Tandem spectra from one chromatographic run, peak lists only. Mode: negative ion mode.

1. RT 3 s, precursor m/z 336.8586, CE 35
128.0018 <34>, 187.8965 <35>, 187.9451 <31>, 232.2192 <32>, 243.1878 <32>, 243.2170 <33>, 243.3081 <32>, 250.0108 <44>, 290.7280 <37>, 315.7370 <100>

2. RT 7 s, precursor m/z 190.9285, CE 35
55.0055 <50>, 57.9558 <44>, 58.0565 <55>, 71.0020 <51>, 71.0063 <50>, 72.0658 <52>, 78.0573 <45>, 87.1000 <52>, 111.1068 <52>, 121.0892 <40>, 121.0954 <46>, 121.1012 <48>, 140.9302 <100>, 144.8953 <51>, 149.1208 <40>, 149.1277 <45>, 152.1900 <45>, 157.9081 <43>, 163.0764 <46>, 167.1744 <49>, 174.8357 <84>

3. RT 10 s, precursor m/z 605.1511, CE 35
175.1884 <29>, 287.0466 <42>, 287.1107 <36>, 315.7284 <77>, 334.8632 <100>, 504.7002 <31>, 552.1509 <32>, 552.3439 <32>, 554.7127 <42>

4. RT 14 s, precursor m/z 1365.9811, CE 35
381.0105 <35>, 515.8521 <35>, 526.0396 <62>, 558.5840 <41>, 580.9951 <41>, 581.5252 <43>, 679.5643 <39>, 679.7903 <42>, 679.9567 <39>, 998.4885 <42>, 1227.8196 <100>

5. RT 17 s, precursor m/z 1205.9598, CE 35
343.1312 <30>, 360.2657 <37>, 409.2594 <74>, 441.9622 <39>, 460.4406 <67>, 502.2901 <100>, 513.1967 <36>, 595.3868 <33>, 595.4328 <39>, 731.0563 <49>, 789.1185 <33>, 814.0547 <41>, 814.9028 <41>, 831.3608 <47>, 831.8034 <37>, 838.2991 <35>, 905.8292 <40>, 950.5012 <39>, 1004.5739 <81>, 1103.4266 <33>, 1104.4799 <32>

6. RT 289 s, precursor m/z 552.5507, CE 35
181.1717 <38>, 186.0297 <36>, 192.8160 <51>, 195.1045 <42>, 209.7740 <51>, 250.7160 <36>, 252.2852 <46>, 307.7716 <36>, 307.8553 <59>, 315.8735 <54>, 348.8733 <45>, 348.9330 <45>, 350.9196 <54>, 436.7283 <38>, 450.1651 <53>, 450.3830 <46>, 477.0240 <46>, 480.5005 <100>, 480.9723 <56>, 513.0590 <97>, 516.0233 <68>

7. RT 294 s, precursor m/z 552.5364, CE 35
144.8782 <19>, 157.8084 <18>, 166.8237 <20>, 166.8464 <23>, 212.8614 <18>, 212.8927 <17>, 212.9029 <21>, 231.0525 <22>, 302.0287 <19>, 310.2715 <18>, 325.6785 <21>, 386.1274 <26>, 409.2015 <17>, 409.3000 <100>, 442.0423 <84>, 442.1156 <19>, 448.4807 <17>, 448.5431 <17>, 483.6861 <25>, 536.3544 <20>, 536.6857 <23>, 549.7030 <29>

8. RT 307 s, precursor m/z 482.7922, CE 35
195.8711 <18>, 205.1316 <21>, 213.9066 <21>, 213.9266 <23>, 237.1147 <17>, 237.1463 <23>, 247.7400 <28>, 252.9615 <21>, 258.2311 <18>, 319.7114 <20>, 335.0597 <21>, 386.4299 <29>, 442.0350 <100>, 442.0839 <20>, 442.1448 <18>, 456.8028 <49>

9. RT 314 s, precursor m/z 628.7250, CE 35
204.9124 <18>, 217.8680 <20>, 315.3655 <25>, 315.6742 <18>, 315.7500 <85>, 319.2293 <20>, 409.2321 <21>, 409.2997 <58>, 437.0029 <25>, 437.0546 <31>, 480.5788 <22>, 520.5992 <30>, 520.8618 <37>, 542.0938 <22>, 542.6737 <29>, 546.6052 <19>, 552.4632 <31>, 552.5547 <100>, 570.4487 <21>, 570.5991 <34>, 613.7722 <19>

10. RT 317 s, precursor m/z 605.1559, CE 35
162.8984 <24>, 162.9059 <20>, 162.9343 <33>, 207.2241 <28>, 218.2672 <46>, 230.0302 <21>, 276.2756 <39>, 292.6817 <26>, 292.7178 <29>, 315.6866 <29>, 315.7439 <76>, 315.7672 <33>, 382.3793 <27>, 382.4107 <21>, 406.8273 <22>, 407.8149 <27>, 407.9926 <27>, 409.2930 <71>, 487.4377 <27>, 487.5767 <24>, 487.8823 <22>, 488.1262 <27>, 502.3170 <100>, 525.7837 <37>, 525.9448 <23>, 578.4614 <34>, 581.4324 <23>

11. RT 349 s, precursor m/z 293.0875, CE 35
73.0823 <50>, 73.9478 <43>, 74.8824 <43>, 75.8828 <44>, 90.9789 <42>, 90.9812 <48>, 93.1304 <37>, 94.0763 <76>, 105.8459 <81>, 144.9748 <40>, 160.8820 <48>, 160.8968 <46>, 160.9162 <55>, 170.9045 <43>, 170.9136 <39>, 186.8262 <38>, 229.9691 <45>, 234.8353 <36>, 234.8631 <53>, 263.1047 <100>, 267.9747 <50>, 282.1129 <35>

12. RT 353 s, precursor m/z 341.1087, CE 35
125.8989 <24>, 142.8389 <27>, 174.9131 <18>, 174.9338 <19>, 174.9402 <34>, 205.0705 <18>, 205.1087 <28>, 205.1349 <19>, 290.9504 <19>, 296.8457 <100>, 334.8735 <55>

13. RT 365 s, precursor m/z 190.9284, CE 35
146.9386 <100>

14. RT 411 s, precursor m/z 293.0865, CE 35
70.0290 <80>, 70.0310 <73>, 73.9144 <75>, 100.0688 <78>, 100.0767 <73>, 100.0780 <59>, 100.0827 <88>, 106.9809 <100>, 124.0835 <75>, 124.0899 <67>, 124.1010 <64>, 128.0491 <71>, 129.0227 <64>, 143.8743 <79>, 143.8953 <57>, 209.9268 <67>, 260.7657 <69>

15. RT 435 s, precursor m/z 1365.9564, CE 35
409.2794 <71>, 428.8744 <23>, 438.2086 <23>, 438.2434 <21>, 469.7199 <28>, 470.0642 <30>, 492.0326 <22>, 552.5202 <100>, 614.0269 <26>, 649.5334 <25>, 752.7965 <24>, 753.1031 <30>, 753.2286 <23>, 758.6740 <22>, 761.2254 <24>, 761.6983 <27>, 761.8906 <27>, 765.4134 <32>, 974.9322 <28>, 1122.4796 <59>, 1140.3523 <23>, 1251.0637 <29>

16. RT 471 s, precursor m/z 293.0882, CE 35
85.9218 <67>, 85.9247 <57>, 85.9309 <70>, 94.0781 <70>, 101.1104 <66>, 108.9852 <92>, 108.9924 <90>, 108.9969 <53>, 120.8650 <81>, 120.8696 <92>, 121.0230 <82>, 124.9052 <67>, 139.0992 <53>, 139.1159 <60>, 139.1183 <56>, 176.0036 <56>, 176.0241 <79>, 196.7791 <64>, 196.7920 <70>, 196.9956 <61>, 197.0146 <60>, 203.9105 <83>, 233.1833 <57>, 233.2207 <76>, 256.8506 <100>, 256.9052 <57>, 266.0312 <58>, 283.3504 <84>

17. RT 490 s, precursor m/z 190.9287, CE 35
146.9386 <100>

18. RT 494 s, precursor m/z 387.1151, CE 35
109.9059 <13>, 109.9159 <12>, 109.9184 <12>, 129.0441 <13>, 143.0878 <20>, 179.1416 <17>, 183.8582 <13>, 183.8689 <17>, 187.1878 <14>, 210.2401 <14>, 230.1992 <12>, 230.2173 <15>, 230.2283 <19>, 233.2523 <16>, 233.2669 <13>, 241.0802 <14>, 241.1204 <16>, 241.1345 <15>, 256.7676 <16>, 260.9459 <13>, 313.9242 <22>, 334.7760 <14>, 334.8608 <55>, 341.0228 <12>, 341.1086 <100>, 378.0172 <16>

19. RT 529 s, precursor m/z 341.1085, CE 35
85.9642 <36>, 85.9745 <34>, 100.0659 <50>, 100.0714 <46>, 100.0763 <41>, 124.0407 <33>, 124.0481 <49>, 124.9604 <67>, 154.1386 <48>, 154.1445 <39>, 154.1621 <35>, 154.1692 <41>, 156.0454 <34>, 222.2472 <41>, 223.8961 <45>, 258.0941 <41>, 267.8662 <37>, 272.1291 <39>, 272.2319 <37>, 276.2533 <93>, 315.7184 <100>, 328.3943 <54>

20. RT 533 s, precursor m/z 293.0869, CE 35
72.9560 <41>, 100.9451 <32>, 100.9491 <43>, 103.9612 <41>, 107.0388 <36>, 107.0461 <36>, 113.0372 <36>, 113.0485 <41>, 123.9482 <68>, 134.1575 <71>, 135.1544 <42>, 136.9172 <40>, 136.9226 <40>, 170.9142 <33>, 240.9132 <76>, 260.1191 <50>, 266.7296 <32>, 266.7580 <32>, 266.7766 <38>, 266.8280 <49>, 276.2587 <100>, 285.3392 <48>

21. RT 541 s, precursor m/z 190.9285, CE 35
146.9386 <100>, 173.0454 <6>

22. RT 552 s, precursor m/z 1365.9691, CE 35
409.2625 <35>, 504.5828 <17>, 518.2557 <19>, 525.9549 <14>, 545.0449 <23>, 545.3904 <24>, 552.5020 <100>, 574.7513 <18>, 581.3613 <20>, 798.1963 <16>, 841.7700 <15>, 1133.8340 <16>, 1136.1589 <16>, 1176.8704 <33>, 1177.8827 <21>, 1178.1328 <24>

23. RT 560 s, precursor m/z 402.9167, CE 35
288.9362 <100>

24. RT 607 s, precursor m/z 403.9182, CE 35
288.9365 <100>, 289.9379 <5>

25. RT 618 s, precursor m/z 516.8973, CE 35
163.8019 <20>, 201.9641 <23>, 215.1087 <20>, 276.1005 <19>, 276.1587 <18>, 276.2016 <27>, 276.8206 <21>, 276.8619 <23>, 288.8907 <21>, 288.9363 <100>, 321.0919 <19>, 321.1793 <26>, 345.6510 <17>, 345.7362 <21>, 378.3421 <23>, 381.0471 <70>, 384.3452 <21>, 396.3177 <20>, 396.3914 <19>, 396.4524 <19>, 397.6866 <18>, 397.8401 <23>, 397.9250 <20>, 402.3283 <30>, 402.6891 <19>, 403.0319 <31>, 403.1113 <33>, 403.9356 <21>, 441.5224 <24>, 442.0164 <100>, 480.2599 <19>, 487.1925 <18>, 487.2458 <17>, 488.3545 <23>, 488.7989 <26>, 502.2874 <71>

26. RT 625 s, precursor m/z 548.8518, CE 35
174.0275 <27>, 180.8974 <21>, 180.9076 <20>, 210.0596 <23>, 227.0847 <41>, 230.0623 <23>, 230.7495 <23>, 240.7394 <20>, 240.7575 <22>, 334.8693 <67>, 381.0557 <100>, 402.7534 <21>, 423.6946 <23>, 423.8327 <23>, 425.0264 <41>, 442.0253 <74>, 455.0198 <30>, 470.4283 <24>, 502.3041 <48>, 506.4153 <20>, 525.8846 <23>

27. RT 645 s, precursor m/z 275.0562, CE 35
67.0715 <10>, 67.0798 <9>, 67.0823 <8>, 73.8867 <9>, 143.1153 <10>, 143.1316 <13>, 150.8308 <12>, 150.8432 <8>, 159.1923 <8>, 162.1202 <10>, 162.1292 <11>, 182.9044 <9>, 182.9170 <16>, 183.9716 <12>, 190.8947 <10>, 190.9283 <100>, 201.0378 <13>, 228.2153 <14>

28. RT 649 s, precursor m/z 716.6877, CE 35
199.9072 <18>, 199.9278 <19>, 255.9341 <27>, 256.0107 <18>, 283.1034 <23>, 283.1733 <29>, 297.7098 <23>, 297.7710 <20>, 380.9573 <23>, 381.0517 <54>, 394.6598 <46>, 397.0935 <27>, 409.0572 <23>, 409.1278 <27>, 409.2761 <59>, 409.3924 <23>, 409.4923 <22>, 429.8578 <24>, 456.8917 <21>, 456.9445 <32>, 462.8560 <20>, 480.5688 <20>, 489.4860 <26>, 489.6738 <20>, 489.8108 <20>, 502.2904 <70>, 526.1468 <22>, 543.6162 <21>, 552.5242 <100>, 558.0986 <32>, 581.4941 <18>, 682.8486 <22>, 683.0023 <26>, 687.5154 <30>, 690.1197 <19>, 690.3580 <27>

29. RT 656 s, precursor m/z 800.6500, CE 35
240.8784 <18>, 240.8914 <18>, 240.9049 <21>, 255.9008 <16>, 255.9331 <16>, 268.1939 <16>, 313.0173 <21>, 367.0890 <20>, 370.7693 <18>, 370.8173 <17>, 376.8877 <16>, 377.0723 <18>, 378.8654 <21>, 381.0140 <31>, 381.0521 <35>, 401.9111 <23>, 401.9750 <22>, 403.8997 <22>, 406.3067 <29>, 409.2807 <55>, 442.0176 <79>, 490.8924 <17>, 491.0370 <20>, 502.2920 <42>, 515.3835 <20>, 522.7957 <22>, 548.6512 <20>, 552.1880 <19>, 552.5189 <100>, 552.6919 <20>, 553.1270 <18>, 591.6897 <23>, 693.3342 <35>, 696.9396 <25>, 697.1984 <16>, 697.7854 <20>

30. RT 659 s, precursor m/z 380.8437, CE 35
92.0937 <15>, 93.9733 <10>, 126.1282 <14>, 126.1318 <8>, 126.1507 <8>, 139.0169 <9>, 139.0225 <9>, 139.0348 <7>, 148.8877 <9>, 148.8931 <14>, 154.1826 <8>, 188.8016 <8>, 211.1107 <10>, 286.2969 <11>, 286.3116 <10>, 296.0704 <10>, 296.8821 <100>, 334.8710 <9>, 356.2216 <11>, 356.2961 <13>, 379.0588 <11>

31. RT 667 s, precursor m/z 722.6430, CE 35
192.8801 <7>, 194.9619 <4>, 194.9829 <5>, 271.1642 <6>, 271.1859 <7>, 275.3070 <6>, 290.9255 <8>, 298.6808 <7>, 321.7842 <11>, 384.0573 <5>, 409.2765 <19>, 431.6529 <5>, 431.9001 <6>, 435.8249 <6>, 442.0235 <22>, 470.7653 <17>, 471.3784 <5>, 471.4262 <7>, 503.5840 <11>, 525.7582 <7>, 525.8073 <8>, 525.9374 <5>, 526.0825 <9>, 552.2349 <6>, 552.5216 <26>, 554.1542 <9>, 554.6437 <7>, 554.7232 <100>, 555.0226 <7>, 555.2713 <6>, 574.8566 <8>, 587.4939 <6>, 611.3108 <6>, 637.3369 <5>, 637.8429 <7>, 684.7421 <5>

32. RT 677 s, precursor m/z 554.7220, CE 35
386.8111 <15>, 470.7710 <100>

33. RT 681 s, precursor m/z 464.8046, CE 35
121.9305 <5>, 124.0897 <6>, 124.0977 <5>, 129.0185 <9>, 129.0242 <8>, 153.9173 <6>, 153.9367 <8>, 162.1156 <8>, 172.1227 <6>, 172.1435 <6>, 175.8430 <7>, 175.8724 <6>, 181.0864 <8>, 202.2238 <6>, 202.2382 <6>, 202.2577 <6>, 210.8672 <9>, 212.1629 <6>, 290.8120 <12>, 296.8823 <20>, 315.7375 <16>, 334.8701 <20>, 379.9672 <6>, 380.0427 <11>, 380.1063 <5>, 380.8435 <100>, 409.2414 <7>, 409.2840 <29>, 442.0296 <26>, 461.7707 <6>

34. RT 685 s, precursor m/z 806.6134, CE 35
315.7374 <77>, 327.9309 <43>, 381.1799 <39>, 407.0061 <34>, 409.2876 <100>, 442.0298 <88>, 446.3303 <39>, 446.6790 <30>, 448.1881 <37>, 448.2803 <31>, 448.4586 <37>, 449.7426 <36>, 455.4861 <28>, 488.4383 <31>, 488.5154 <36>, 551.0741 <40>, 551.2729 <30>, 557.5035 <32>, 557.6912 <37>, 557.7526 <43>, 580.0812 <31>, 580.2595 <58>, 580.3677 <53>, 592.3685 <54>, 611.3136 <30>, 611.5680 <30>, 613.6213 <37>, 614.1038 <32>, 736.8652 <48>, 771.1133 <34>, 771.8937 <30>

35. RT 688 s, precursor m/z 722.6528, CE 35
216.0521 <4>, 280.0338 <5>, 325.8415 <5>, 334.8755 <12>, 377.9422 <5>, 409.3030 <10>, 425.9381 <5>, 442.0332 <12>, 480.5284 <6>, 532.8427 <5>, 540.3629 <5>, 552.5416 <22>, 554.5832 <4>, 554.7263 <20>, 592.6878 <31>, 600.3878 <5>, 676.6497 <100>, 678.1514 <4>, 678.3443 <11>, 703.7025 <5>

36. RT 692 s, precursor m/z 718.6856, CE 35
251.1267 <14>, 334.8624 <39>, 409.0939 <20>, 409.2722 <38>, 409.3004 <35>, 425.0132 <35>, 442.0158 <38>, 466.8056 <39>, 480.4854 <34>, 502.2883 <40>, 526.2004 <44>, 548.5864 <14>, 548.7628 <22>, 550.4653 <19>, 550.7658 <100>, 581.6504 <42>, 613.7941 <14>, 613.8950 <27>, 614.0319 <14>, 617.7810 <24>, 617.9662 <19>, 634.0851 <23>, 634.7195 <36>, 644.0329 <15>, 644.2318 <16>

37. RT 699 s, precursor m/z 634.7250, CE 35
257.8148 <24>, 257.8472 <25>, 257.9215 <23>, 303.0820 <24>, 315.7297 <58>, 334.8621 <67>, 421.9026 <24>, 431.4859 <25>, 431.6918 <31>, 442.0184 <100>, 452.3350 <27>, 469.9118 <27>, 470.0308 <25>, 470.3593 <41>, 499.4263 <29>, 502.2933 <69>, 548.4696 <25>, 552.5206 <90>, 569.2623 <41>, 588.7728 <29>, 606.3939 <29>, 617.8739 <25>

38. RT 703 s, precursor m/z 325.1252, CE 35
117.1501 <6>, 129.0616 <4>, 135.0017 <5>, 137.9830 <5>, 137.9893 <4>, 180.0110 <5>, 180.0374 <5>, 193.0354 <84>, 247.0188 <4>, 265.0565 <100>, 265.1325 <5>

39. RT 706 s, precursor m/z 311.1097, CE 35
90.8759 <6>, 92.0042 <5>, 145.0618 <9>, 167.0432 <4>, 169.9304 <4>, 172.9798 <5>, 214.8605 <5>, 237.0615 <100>, 265.0930 <18>, 291.1217 <5>, 292.9821 <10>

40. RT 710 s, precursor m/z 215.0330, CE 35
54.9401 <65>, 59.0566 <63>, 70.0384 <43>, 70.0403 <54>, 75.9051 <41>, 75.9083 <60>, 89.8857 <53>, 90.0661 <49>, 90.0685 <41>, 91.9833 <44>, 91.9856 <40>, 96.8614 <96>, 96.8664 <79>, 96.8760 <38>, 100.0687 <46>, 100.9630 <40>, 106.1419 <60>, 106.1463 <43>, 106.9587 <50>, 107.1158 <46>, 107.1196 <46>, 110.9676 <46>, 110.9764 <56>, 112.8798 <100>, 146.9247 <65>, 146.9326 <42>, 162.0102 <44>, 162.0149 <49>, 162.0385 <48>, 162.0655 <48>, 196.2247 <56>

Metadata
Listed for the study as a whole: Petroselinum crispum, blank sample
Instrument: LTQ-FT (Thermo Fisher Scientific)
Run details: organism: Petroselinum crispum; tissue: shoot; treatment: greenhouse grown; cultivar: Paramount
Project: LC-MS analysis of parsley
